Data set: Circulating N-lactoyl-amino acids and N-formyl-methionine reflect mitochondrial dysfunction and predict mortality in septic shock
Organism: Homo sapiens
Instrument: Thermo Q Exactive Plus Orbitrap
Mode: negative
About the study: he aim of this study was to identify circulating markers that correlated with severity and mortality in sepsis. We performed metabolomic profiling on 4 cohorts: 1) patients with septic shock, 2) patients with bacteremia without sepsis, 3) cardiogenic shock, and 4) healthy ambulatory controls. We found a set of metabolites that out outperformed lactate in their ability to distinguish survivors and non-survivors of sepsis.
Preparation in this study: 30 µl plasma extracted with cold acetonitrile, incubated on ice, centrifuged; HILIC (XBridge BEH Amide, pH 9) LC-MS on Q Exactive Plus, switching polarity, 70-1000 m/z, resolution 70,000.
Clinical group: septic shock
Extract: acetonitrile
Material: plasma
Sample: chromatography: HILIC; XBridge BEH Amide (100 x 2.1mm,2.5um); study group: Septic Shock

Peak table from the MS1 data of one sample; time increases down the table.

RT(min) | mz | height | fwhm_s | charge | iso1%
5.09 | 543.281 | 8.4e5 | 6 | 1 | 32
5.09 | 299.099 | 7.7e5 | 6 | - | -
5.09 | 259.077 | 7.6e5 | 13 | - | -
5.09 | 366.151 | 7.1e5 | 13 | - | -
5.09 | 401.698 | 7.0e5 | 7 | 2 | 40
5.09 | 364.162 | 6.1e5 | 9 | - | -
5.09 | 145.014 | 6.0e5 | 25 | - | -
5.09 | 311.666 | 5.7e5 | 6 | 2 | 52
5.09 | 145.062 | 5.5e5 | 6 | - | -
5.09 | 312.094 | 5.3e5 | 7 | - | -
5.09 | 271.067 | 4.6e5 | 14 | - | -
5.09 | 241.093 | 4.4e5 | 6 | - | -
5.09 | 406.082 | 4.0e5 | 6 | - | -
5.09 | 112.985 | 3.9e5 | 7 | - | -
5.09 | 275.108 | 3.5e5 | 13 | - | -
5.09 | 162.041 | 3.3e5 | 15 | - | -
5.09 | 325.126 | 3.3e5 | 6 | - | -
5.09 | 185.067 | 2.9e5 | 7 | - | -
5.09 | 143.023 | 2.9e5 | 7 | - | -
5.09 | 404.708 | 2.7e5 | 7 | - | -
5.09 | 305.023 | 2.6e5 | 9 | - | -
5.09 | 369.121 | 2.5e5 | 10 | - | -
5.09 | 190.072 | 2.5e5 | 8 | - | -
5.09 | 86.025 | 2.4e5 | 16 | - | -
5.09 | 147.040 | 2.3e5 | 9 | - | -
5.09 | 160.025 | 2.3e5 | 15 | - | -
5.09 | 370.182 | 2.2e5 | 9 | - | -
5.09 | 118.051 | 2.2e5 | 13 | - | -
5.09 | 318.114 | 2.2e5 | 9 | - | -
5.09 | 153.092 | 2.1e5 | 9 | - | -
5.09 | 133.051 | 1.9e5 | 12 | - | -
5.09 | 135.047 | 1.7e5 | 12 | - | -
5.09 | 353.120 | 1.7e5 | 6 | - | -
5.09 | 191.056 | 1.4e5 | 14 | - | -
5.09 | 293.176 | 1.3e5 | 14 | - | -
5.09 | 192.034 | 1.1e5 | 13 | - | -
5.09 | 313.115 | 1.1e5 | 10 | - | -
5.09 | 176.057 | 1.1e5 | 15 | - | -
5.09 | 246.982 | 1.0e5 | 7 | - | -
5.09 | 243.055 | 8.7e4 | 8 | - | -
5.11 | 237.092 | 7.1e5 | 6 | - | -
5.11 | 163.061 | 6.6e5 | 10 | - | -
5.11 | 250.072 | 6.5e5 | 5 | - | -
5.11 | 319.115 | 6.1e5 | 6 | - | -
5.11 | 196.073 | 4.4e5 | 6 | - | -
5.11 | 91.004 | 4.2e5 | 13 | - | -
5.11 | 142.020 | 4.2e5 | 43 | - | -
5.11 | 127.001 | 4.0e5 | 15 | - | -
5.11 | 178.978 | 3.1e5 | 12 | - | -
5.11 | 101.021 | 2.1e5 | 13 | - | -
5.11 | 277.087 | 2.1e5 | 12 | - | -
5.11 | 163.035 | 2.0e5 | 15 | - | -
5.11 | 246.101 | 2.0e5 | 10 | - | -
5.11 | 259.119 | 1.8e5 | 8 | - | -
5.11 | 127.051 | 1.7e5 | 12 | - | -
5.11 | 356.099 | 1.6e5 | 5 | - | -
5.11 | 307.084 | 1.6e5 | 9 | - | -
5.11 | 128.005 | 1.5e5 | 9 | - | -
5.11 | 86.052 | 1.4e5 | 6 | - | -
5.11 | 247.102 | 1.1e5 | 10 | - | -
5.11 | 218.041 | 1.1e5 | 7 | - | -
5.11 | 159.030 | 1.1e5 | 10 | - | -
5.11 | 189.077 | 1.0e5 | 9 | - | -
5.13 | 179.048 | 8.4e5 | 9 | - | -
5.13 | 219.034 | 7.6e5 | 14 | - | -
5.13 | 88.041 | 7.5e5 | 7 | - | -
5.13 | 446.203 | 6.7e5 | 7 | - | -
5.13 | 317.130 | 5.6e5 | 5 | - | -
5.13 | 214.926 | 5.0e5 | 8 | - | -
5.13 | 215.136 | 4.5e5 | 8 | - | -
5.13 | 171.067 | 3.7e5 | 5 | - | -
5.13 | 109.041 | 3.3e5 | 10 | - | -
5.13 | 88.996 | 3.0e5 | 10 | - | -
5.13 | 225.055 | 2.8e5 | 13 | - | -
5.13 | 325.135 | 2.4e5 | 6 | - | -
5.13 | 158.046 | 1.9e5 | 9 | - | -
5.13 | 214.998 | 1.8e5 | 15 | - | -
5.13 | 283.104 | 1.7e5 | 12 | - | -
5.13 | 93.046 | 1.5e5 | 9 | - | -
5.13 | 179.029 | 1.4e5 | 6 | - | -
5.13 | 118.992 | 1.1e5 | 9 | - | -
5.15 | 321.114 | 5.4e5 | 18 | - | -
5.15 | 234.062 | 4.0e5 | 8 | - | -
5.15 | 567.318 | 2.1e5 | 5 | - | -
5.15 | 117.033 | 2.0e5 | 9 | - | -
5.15 | 171.028 | 1.6e5 | 13 | - | -
5.15 | 104.062 | 1.4e5 | 12 | - | -
5.15 | 177.051 | 1.3e5 | 6 | - | -
5.17 | 166.062 | 8.8e5 | 12 | - | -
5.17 | 153.017 | 8.2e5 | 12 | - | -
5.17 | 371.160 | 8.1e5 | 9 | - | -
5.17 | 225.062 | 7.7e5 | 10 | 1 | 14
5.17 | 115.040 | 7.5e5 | 13 | - | -
5.17 | 148.052 | 6.7e5 | 10 | - | -
5.17 | 159.078 | 6.1e5 | 7 | - | -
5.17 | 244.094 | 5.5e5 | 10 | - | -
5.17 | 112.017 | 5.0e5 | 10 | - | -
5.17 | 107.035 | 5.0e5 | 12 | - | -
5.17 | 190.055 | 4.9e5 | 6 | - | -
5.17 | 122.045 | 4.8e5 | 13 | - | -
5.17 | 99.046 | 4.8e5 | 12 | - | -
5.17 | 237.072 | 4.6e5 | 8 | - | -
5.17 | 76.040 | 4.3e5 | 10 | - | -
5.17 | 87.045 | 4.2e5 | 14 | - | -
5.17 | 81.035 | 4.0e5 | 10 | - | -
5.17 | 231.082 | 3.5e5 | 12 | - | -
5.17 | 204.052 | 3.4e5 | 12 | - | -
5.17 | 115.029 | 3.4e5 | 10 | - | -
5.17 | 553.189 | 3.3e5 | 12 | - | -
5.17 | 364.137 | 3.2e5 | 10 | - | -
5.17 | 368.050 | 2.9e5 | 5 | - | -
5.17 | 202.120 | 2.8e5 | 8 | - | -
5.17 | 120.057 | 2.3e5 | 16 | - | -
5.17 | 94.039 | 2.2e5 | 9 | - | -
5.17 | 452.224 | 2.2e5 | 7 | - | -
5.17 | 490.160 | 2.1e5 | 5 | - | -
5.17 | 321.080 | 1.9e5 | 16 | - | -
5.17 | 110.045 | 1.8e5 | 10 | - | -
5.17 | 171.041 | 1.7e5 | 8 | - | -
5.17 | 339.141 | 1.5e5 | 5 | - | -
5.17 | 385.089 | 1.5e5 | 9 | - | -
5.17 | 227.079 | 1.5e5 | 12 | - | -
5.17 | 226.057 | 1.4e5 | 6 | - | -
5.17 | 329.109 | 1.3e5 | 8 | - | -
5.17 | 153.059 | 1.3e5 | 9 | - | -
5.17 | 112.040 | 1.3e5 | 25 | - | -
5.17 | 152.056 | 1.3e5 | 9 | - | -
5.17 | 181.009 | 1.2e5 | 26 | - | -
5.17 | 163.018 | 1.2e5 | 8 | - | -
5.17 | 367.144 | 1.1e5 | 6 | - | -
5.17 | 235.020 | 1.1e5 | 9 | - | -
5.17 | 377.146 | 1.0e5 | 13 | - | -
5.19 | 97.030 | 8.8e5 | 12 | - | -
5.19 | 337.126 | 6.9e5 | 5 | - | -
5.19 | 104.035 | 6.6e5 | 10 | - | -
5.19 | 183.070 | 6.3e5 | 9 | - | -
5.19 | 157.062 | 5.6e5 | 5 | - | -
5.19 | 227.087 | 5.5e5 | 14 | - | -
5.19 | 425.142 | 4.5e5 | 6 | - | -
5.19 | 88.012 | 4.4e5 | 13 | - | -
5.19 | 261.059 | 3.8e5 | 12 | - | -
5.19 | 215.067 | 3.3e5 | 6 | - | -
5.19 | 379.069 | 3.2e5 | 11 | - | -
5.19 | 173.082 | 2.8e5 | 5 | - | -
5.19 | 156.027 | 2.7e5 | 13 | - | -
5.19 | 401.076 | 2.7e5 | 9 | - | -
5.19 | 207.051 | 2.5e5 | 16 | - | -
5.19 | 135.048 | 2.5e5 | 8 | - | -
5.19 | 88.004 | 2.3e5 | 15 | - | -
5.19 | 193.035 | 2.1e5 | 24 | - | -
5.19 | 282.084 | 1.9e5 | 6 | - | -
5.19 | 356.079 | 1.9e5 | 5 | - | -
5.19 | 313.068 | 1.7e5 | 6 | - | -
5.19 | 169.070 | 1.7e5 | 9 | - | -
5.19 | 552.192 | 1.6e5 | 8 | - | -
5.19 | 559.209 | 1.5e5 | 14 | - | -
5.19 | 204.015 | 1.4e5 | 9 | - | -
5.19 | 205.052 | 1.4e5 | 8 | - | -
5.19 | 120.045 | 1.4e5 | 12 | - | -
5.19 | 267.080 | 1.3e5 | 13 | - | -
5.19 | 327.101 | 1.1e5 | 19 | - | -
5.19 | 127.040 | 1.0e5 | 14 | - | -
5.21 | 282.120 | 4.2e5 | 5 | - | -
5.21 | 547.169 | 3.5e5 | 12 | - | -
5.21 | 201.038 | 2.4e5 | 7 | - | -
5.21 | 378.150 | 2.2e5 | 16 | - | -
5.21 | 146.082 | 1.6e5 | 5 | - | -
5.21 | 278.070 | 1.3e5 | 6 | - | -
5.21 | 243.135 | 1.3e5 | 10 | - | -
5.21 | 156.012 | 1.0e5 | 33 | - | -
5.23 | 342.120 | 8.6e5 | 6 | - | -
5.23 | 281.108 | 5.0e5 | 6 | - | -
5.23 | 278.973 | 3.5e5 | 5 | - | -
5.23 | 348.140 | 3.1e5 | 6 | - | -
5.23 | 125.036 | 1.5e5 | 5 | - | -
5.23 | 207.062 | 1.2e5 | 8 | - | -
5.23 | 135.053 | 1.1e5 | 13 | - | -
5.23 | 189.088 | 1.1e5 | 5 | - | -
5.23 | 223.082 | 1.0e5 | 20 | - | -
5.23 | 177.128 | 9.0e4 | 35 | - | -
5.25 | 101.061 | 8.6e5 | 19 | - | -
5.25 | 284.145 | 6.5e5 | 4 | - | -
5.25 | 275.054 | 4.6e5 | 6 | - | -
5.25 | 329.088 | 4.6e5 | 5 | - | -
5.25 | 158.082 | 3.6e5 | 6 | - | -
5.25 | 141.031 | 2.0e5 | 6 | - | -
5.25 | 135.042 | 1.2e5 | 15 | - | -
5.27 | 183.035 | 5.0e5 | 6 | - | -
5.27 | 271.006 | 3.8e5 | 7 | - | -
5.27 | 174.041 | 3.4e5 | 13 | - | -
5.27 | 347.085 | 3.3e5 | 5 | - | -
5.27 | 96.960 | 2.4e5 | 5 | - | -
5.27 | 112.999 | 2.2e5 | 7 | - | -
5.27 | 187.098 | 1.9e5 | 13 | - | -
5.27 | 135.012 | 1.7e5 | 13 | - | -
5.27 | 277.051 | 1.6e5 | 5 | - | -
5.27 | 87.020 | 1.5e5 | 20 | - | -
5.27 | 400.995 | 1.3e5 | 5 | - | -
5.27 | 256.094 | 1.1e5 | 5 | - | -
5.27 | 173.009 | 8.5e4 | 12 | - | -
5.29 | 181.001 | 4.8e5 | 5 | - | -
5.29 | 333.069 | 4.3e5 | 4 | - | -
5.29 | 111.009 | 3.8e5 | 16 | - | -
5.29 | 573.277 | 3.6e5 | 5 | - | -
5.29 | 189.003 | 3.4e5 | 7 | - | -
5.29 | 124.015 | 3.0e5 | 5 | - | -
5.29 | 503.143 | 3.0e5 | 4 | - | -
5.29 | 224.980 | 2.8e5 | 6 | - | -
5.29 | 353.090 | 2.3e5 | 5 | - | -
5.29 | 509.162 | 2.0e5 | 5 | - | -
5.29 | 379.014 | 1.8e5 | 5 | - | -
5.29 | 211.028 | 1.6e5 | 8 | - | -
5.29 | 226.977 | 1.5e5 | 5 | - | -
5.29 | 200.987 | 1.3e5 | 16 | - | -
5.29 | 383.101 | 8.9e4 | 5 | - | -
5.29 | 136.892 | 8.0e4 | 5 | - | -
5.29 | 269.067 | 4.5e4 | 5 | - | -
5.31 | 359.048 | 8.5e5 | 5 | - | -
5.31 | 325.040 | 7.8e5 | 6 | - | -
5.31 | 134.978 | 6.5e5 | 12 | - | -
5.31 | 328.104 | 5.7e5 | 6 | - | -
5.31 | 309.064 | 4.9e5 | 5 | - | -
5.31 | 209.030 | 3.9e5 | 8 | - | -
5.31 | 307.048 | 3.1e5 | 5 | - | -
5.31 | 377.059 | 2.8e5 | 5 | - | -
5.31 | 134.895 | 2.3e5 | 5 | - | -
5.31 | 293.115 | 2.2e5 | 5 | - | -
5.31 | 419.068 | 1.9e5 | 5 | - | -
5.31 | 325.095 | 1.5e5 | 5 | - | -
5.31 | 188.057 | 1.2e5 | 6 | - | -
5.31 | 135.040 | 9.9e4 | 7 | - | -
5.31 | 135.049 | 8.6e4 | 7 | - | -
5.31 | 281.249 | 6.1e4 | 13 | - | -
5.31 | 136.040 | 5.7e4 | 17 | - | -
5.31 | 94.030 | 5.4e4 | 13 | - | -
5.33 | 293.049 | 7.7e5 | 5 | - | -
5.33 | 529.250 | 6.7e5 | 5 | 1 | 24
5.33 | 155.002 | 5.5e5 | 78 | - | -
5.33 | 192.989 | 2.2e5 | 5 | - | -
5.33 | 375.115 | 1.7e5 | 6 | - | -
5.33 | 157.012 | 1.6e5 | 6 | - | -
5.33 | 283.265 | 9.6e4 | 17 | - | -
5.33 | 86.001 | 5.0e4 | 7 | - | -
5.33 | 117.075 | 5.0e4 | 7 | - | -
5.33 | 144.045 | 4.5e4 | 6 | - | -
5.35 | 111.009 | 5.1e5 | 5 | - | -
5.35 | 195.051 | 4.5e5 | 6 | - | -
5.35 | 160.062 | 3.3e5 | 6 | - | -
5.35 | 220.008 | 2.6e5 | 4 | - | -
5.35 | 116.973 | 2.2e5 | 10 | - | -
5.35 | 316.097 | 1.5e5 | 17 | - | -
5.35 | 215.092 | 1.1e5 | 12 | - | -
5.35 | 304.094 | 4.5e4 | 6 | - | -
5.37 | 157.062 | 3.4e5 | 6 | - | -
5.37 | 185.082 | 1.7e5 | 5 | - | -
5.37 | 159.077 | 1.0e5 | 5 | - | -
5.37 | 92.026 | 6.4e4 | 13 | - | -
5.37 | 150.056 | 5.7e4 | 10 | - | -
5.39 | 103.040 | 8.5e5 | 28 | - | -
5.39 | 236.861 | 3.0e5 | 5 | - | -
5.39 | 124.040 | 8.8e4 | 39 | - | -
5.39 | 172.986 | 8.7e4 | 5 | - | -
5.41 | 252.893 | 3.1e5 | 6 | - | -
5.41 | 269.088 | 2.7e5 | 5 | - | -
5.41 | 116.960 | 2.0e5 | 6 | - | -
5.41 | 160.949 | 9.3e4 | 5 | - | -
5.41 | 95.986 | 9.2e4 | 5 | - | -
5.41 | 448.847 | 8.4e4 | 6 | - | -
5.43 | 119.017 | 5.5e5 | 4 | - | -
5.43 | 238.093 | 3.0e5 | 14 | - | -
5.43 | 200.033 | 2.7e5 | 5 | - | -
5.43 | 343.074 | 2.3e5 | 6 | - | -
5.43 | 400.112 | 2.3e5 | 5 | - | -
5.43 | 168.991 | 2.2e5 | 8 | - | -
5.43 | 277.033 | 2.2e5 | 7 | - | -
5.43 | 297.103 | 2.1e5 | 6 | - | -
5.43 | 220.095 | 1.6e5 | 6 | - | -
5.43 | 117.038 | 1.0e5 | 4 | - | -
5.43 | 159.030 | 8.7e4 | 6 | - | -
5.43 | 156.961 | 8.6e4 | 5 | - | -
5.43 | 296.882 | 7.0e4 | 6 | - | -
5.43 | 183.060 | 6.8e4 | 5 | - | -
5.45 | 337.055 | 6.6e5 | 5 | - | -
5.45 | 187.001 | 5.6e5 | 16 | - | -
5.45 | 233.007 | 2.9e5 | 7 | - | -
5.45 | 190.011 | 2.0e5 | 16 | - | -
5.45 | 134.944 | 1.5e5 | 16 | - | -
5.45 | 435.031 | 1.4e5 | 7 | - | -
5.45 | 217.012 | 1.3e5 | 6 | - | -
5.45 | 201.017 | 1.2e5 | 16 | - | -
5.45 | 392.938 | 9.4e4 | 14 | - | -
5.45 | 375.010 | 5.5e4 | 7 | - | -
5.47 | 588.834 | 8.2e5 | 16 | 1 | 16
5.47 | 336.971 | 5.3e5 | 13 | - | -
5.47 | 550.878 | 4.8e5 | 16 | - | -
5.47 | 338.929 | 4.4e5 | 13 | - | -
5.47 | 434.948 | 4.3e5 | 10 | - | -
5.47 | 97.977 | 4.0e5 | 9 | - | -
5.47 | 132.947 | 3.9e5 | 17 | - | -
5.47 | 238.994 | 3.6e5 | 13 | - | -
5.47 | 648.853 | 3.5e5 | 15 | - | -
5.47 | 397.172 | 3.2e5 | 6 | - | -
5.47 | 492.855 | 2.7e5 | 17 | - | -
5.47 | 288.997 | 2.6e5 | 15 | - | -
5.47 | 532.925 | 2.0e5 | 7 | - | -
5.47 | 435.127 | 1.9e5 | 5 | - | -
5.47 | 650.852 | 1.8e5 | 14 | - | -
5.47 | 531.883 | 1.8e5 | 12 | - | -
5.47 | 205.990 | 1.6e5 | 5 | - | -
5.47 | 650.875 | 1.6e5 | 9 | - | -
5.47 | 293.919 | 1.3e5 | 19 | - | -
5.47 | 198.082 | 1.2e5 | 6 | - | -
5.47 | 534.884 | 1.2e5 | 12 | - | -
5.47 | 158.923 | 1.1e5 | 15 | - | -
5.47 | 412.908 | 1.1e5 | 14 | - | -
5.47 | 436.946 | 1.1e5 | 10 | - | -
5.47 | 522.907 | 8.8e4 | 12 | - | -
5.47 | 748.850 | 8.5e4 | 10 | - | -
5.47 | 294.961 | 8.1e4 | 9 | - | -
5.47 | 426.878 | 6.7e4 | 8 | - | -
5.47 | 630.902 | 6.6e4 | 12 | - | -
5.47 | 338.969 | 6.3e4 | 12 | - | -
5.47 | 141.955 | 6.2e4 | 7 | - | -
5.47 | 490.915 | 5.0e4 | 7 | - | -
5.49 | 335.930 | 8.6e5 | 13 | 1 | 6
5.49 | 744.853 | 8.0e5 | 12 | 1 | 16
5.49 | 452.902 | 7.0e5 | 14 | 1 | 11
5.49 | 784.788 | 6.5e5 | 12 | 1 | 26
5.49 | 604.866 | 5.1e5 | 13 | - | -
5.49 | 433.907 | 4.1e5 | 12 | - | -
5.49 | 143.970 | 3.5e5 | 14 | - | -
5.49 | 354.925 | 3.1e5 | 16 | - | -
5.49 | 237.953 | 3.0e5 | 13 | - | -
5.49 | 882.765 | 2.8e5 | 12 | 1 | 34
5.49 | 842.830 | 2.6e5 | 10 | - | -
5.49 | 436.906 | 2.6e5 | 13 | - | -
5.49 | 108.013 | 2.6e5 | 6 | - | -
5.49 | 606.864 | 2.2e5 | 14 | - | -
5.49 | 160.993 | 2.2e5 | 17 | - | -
5.49 | 391.102 | 1.8e5 | 6 | - | -
5.49 | 435.905 | 1.8e5 | 9 | - | -
5.49 | 424.930 | 1.5e5 | 13 | - | -
5.49 | 364.909 | 1.2e5 | 13 | - | -
5.49 | 258.964 | 1.1e5 | 10 | - | -
5.49 | 340.927 | 1.0e5 | 9 | - | -
5.49 | 171.006 | 1.0e5 | 16 | - | -
5.49 | 982.736 | 9.7e4 | 8 | - | -
5.49 | 122.960 | 9.7e4 | 19 | - | -
5.49 | 71.878 | 9.3e4 | 9 | - | -
5.49 | 438.905 | 9.2e4 | 12 | - | -
5.49 | 394.896 | 8.8e4 | 13 | - | -
5.49 | 307.007 | 8.2e4 | 14 | - | -
5.49 | 314.931 | 6.9e4 | 15 | - | -
5.51 | 228.028 | 7.2e5 | 6 | - | -
5.51 | 353.146 | 4.0e5 | 6 | - | -
5.51 | 187.109 | 1.6e5 | 6 | - | -
5.51 | 113.001 | 9.7e4 | 13 | - | -
5.51 | 353.167 | 9.6e4 | 10 | - | -
5.51 | 980.741 | 9.3e4 | 10 | - | -
5.51 | 199.038 | 8.2e4 | 16 | - | -
5.51 | 296.919 | 7.2e4 | 15 | - | -
5.51 | 462.886 | 6.7e4 | 12 | - | -
5.51 | 339.924 | 6.5e4 | 8 | - | -
5.51 | 104.044 | 6.5e4 | 21 | - | -
5.51 | 239.951 | 5.5e4 | 9 | - | -
5.53 | 577.926 | 8.8e5 | 6 | 1 | 12
5.53 | 414.008 | 6.9e5 | 6 | - | -
5.53 | 440.948 | 5.1e5 | 6 | - | -
5.53 | 678.912 | 4.3e5 | 6 | - | -
5.53 | 437.938 | 3.8e5 | 6 | - | -
5.53 | 582.934 | 3.7e5 | 6 | - | -
5.53 | 675.903 | 3.6e5 | 6 | - | -
5.53 | 417.019 | 3.5e5 | 5 | - | -
5.53 | 170.043 | 3.4e5 | 6 | - | -
5.53 | 223.062 | 3.3e5 | 5 | - | -
5.53 | 156.978 | 3.3e5 | 15 | - | -
5.53 | 511.985 | 3.2e5 | 6 | - | -
5.53 | 316.031 | 3.1e5 | 5 | - | -
5.53 | 173.054 | 3.1e5 | 7 | - | -
5.53 | 410.998 | 2.7e5 | 5 | - | -
5.53 | 609.963 | 2.6e5 | 5 | - | -
5.53 | 191.007 | 2.6e5 | 5 | - | -
5.53 | 271.114 | 2.5e5 | 15 | - | -
5.53 | 268.104 | 2.4e5 | 9 | - | -
5.53 | 538.925 | 2.4e5 | 6 | - | -
5.53 | 175.012 | 2.3e5 | 6 | - | -
5.53 | 144.007 | 1.8e5 | 12 | - | -
5.53 | 92.048 | 1.8e5 | 7 | - | -
5.53 | 773.880 | 1.6e5 | 6 | - | -
5.53 | 147.017 | 1.6e5 | 6 | - | -
5.53 | 277.134 | 1.6e5 | 6 | - | -
5.53 | 170.033 | 1.5e5 | 5 | - | -
5.53 | 274.124 | 1.4e5 | 6 | - | -
5.53 | 424.917 | 1.4e5 | 5 | - | -
5.53 | 326.940 | 1.3e5 | 7 | - | -
5.53 | 720.846 | 1.2e5 | 6 | - | -
5.53 | 391.896 | 1.2e5 | 13 | - | -
5.53 | 813.814 | 1.2e5 | 6 | - | -
5.53 | 484.939 | 9.9e4 | 6 | - | -
5.53 | 818.822 | 7.8e4 | 7 | - | -
